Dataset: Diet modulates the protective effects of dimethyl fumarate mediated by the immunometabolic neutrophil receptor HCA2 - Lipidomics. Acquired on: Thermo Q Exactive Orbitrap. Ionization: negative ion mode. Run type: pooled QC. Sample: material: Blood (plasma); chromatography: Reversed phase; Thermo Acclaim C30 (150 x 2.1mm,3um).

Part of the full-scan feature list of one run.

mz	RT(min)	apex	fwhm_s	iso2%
1153.587	10.87	1.8e5	16	-
1681.171	10.87	1.6e5	13	-
2464.736	10.87	1.4e5	19	-
1665.957	10.87	1.4e5	79	-
2532.724	10.87	1.4e5	30	-
1815.178	10.87	1.2e5	13	-
2600.717	10.87	1.1e5	30	-
1102.770	10.87	9.5e4	13	-
2677.722	10.92	3.5e5	13	-
1654.154	10.92	3.1e5	13	88
1818.132	10.92	3.0e5	20	-
1722.140	10.92	2.8e5	23	91
1691.204	10.92	2.7e5	13	-
939.571	10.92	1.9e5	13	-
1812.117	10.92	1.8e5	25	-
1878.104	10.92	1.7e5	41	66
2620.709	10.92	1.4e5	30	-
1014.536	10.92	1.3e5	13	-
2723.713	10.92	1.2e5	16	-
2690.685	10.92	9.1e4	48	-
2687.688	10.92	7.3e4	33	-
1000.522	10.99	3.6e5	20	53
980.536	10.99	3.1e5	24	-
438.098	10.99	2.5e5	59	-
1068.511	10.99	2.4e5	13	-
1004.582	10.99	1.7e5	13	-
1790.131	10.99	1.7e5	13	92
2508.735	10.99	1.7e5	21	-
900.539	10.99	1.6e5	18	-
2745.702	10.99	1.6e5	13	-
982.539	10.99	1.4e5	16	-
1052.536	10.99	1.3e5	16	-
1817.140	10.99	1.2e5	13	-
2670.702	10.99	9.7e4	13	-
1699.161	11.04	3.6e5	10	-
1765.145	11.04	3.3e5	12	99
1834.135	11.04	3.2e5	9	-
2644.712	11.04	1.2e5	16	-
2631.727	11.09	2.9e5	17	-
1741.143	11.09	2.5e5	17	-
1809.127	11.09	2.4e5	9	-
2698.709	11.09	2.0e5	19	-
2619.708	11.09	1.6e5	30	-
2551.722	11.09	1.3e5	37	-
2459.736	11.13	3.2e5	14	65
859.621	11.13	2.4e5	14	-
2527.716	11.13	2.3e5	17	-
2484.749	11.13	2.0e5	20	63
1078.768	11.13	1.9e5	20	-
2444.752	11.13	1.9e5	14	-
2553.748	11.13	1.6e5	14	97
1771.149	11.13	9.0e4	20	-
831.236	11.17	2.4e5	14	-
266.981	11.17	2.2e5	11	-
874.617	11.17	2.2e5	20	-
1701.162	11.17	2.1e5	25	-
1635.179	11.17	1.8e5	14	-
1593.180	11.17	1.2e5	14	-
1916.184	11.17	1.2e5	14	-
2375.753	11.17	1.2e5	11	-
1017.523	11.17	1.1e5	24	-
279.233	11.17	1.1e5	11	-
274.646	11.17	9.0e4	11	-
1748.155	11.17	8.8e4	23	-
742.538	11.22	3.5e5	20	-
1630.201	11.22	3.0e5	11	-
1633.173	11.22	2.9e5	14	-
1762.115	11.22	2.7e5	11	79
960.549	11.22	2.4e5	22	-
944.570	11.22	2.2e5	20	-
829.974	11.22	2.0e5	14	-
2419.759	11.22	2.0e5	11	-
1766.176	11.22	1.6e5	20	-
2391.743	11.22	1.5e5	11	-
2686.675	11.22	7.9e4	14	-
274.423	11.22	6.7e4	11	-
850.562	11.27	3.8e5	15	-
1676.151	11.27	3.3e5	20	-
2529.717	11.27	2.2e5	17	-
1129.592	11.27	2.0e5	22	-
1830.106	11.27	2.0e5	18	89
1045.515	11.27	1.5e5	38	-
838.558	11.27	1.5e5	34	-
2596.698	11.27	1.4e5	17	-
2617.687	11.27	1.2e5	14	-
2621.722	11.27	1.2e5	23	-
1197.579	11.27	1.0e5	22	-
1984.167	11.27	8.8e4	18	-
826.565	11.32	3.7e5	19	-
889.553	11.32	3.3e5	19	-
862.597	11.32	2.9e5	14	-
758.537	11.32	2.7e5	14	-
2673.708	11.32	2.5e5	25	-
1621.113	11.32	2.5e5	11	-
1689.106	11.32	2.1e5	11	-
1744.136	11.32	1.9e5	24	-
1769.150	11.32	1.8e5	22	-
915.572	11.32	1.7e5	31	-
2741.689	11.32	1.6e5	22	-
1835.168	11.32	1.2e5	14	-
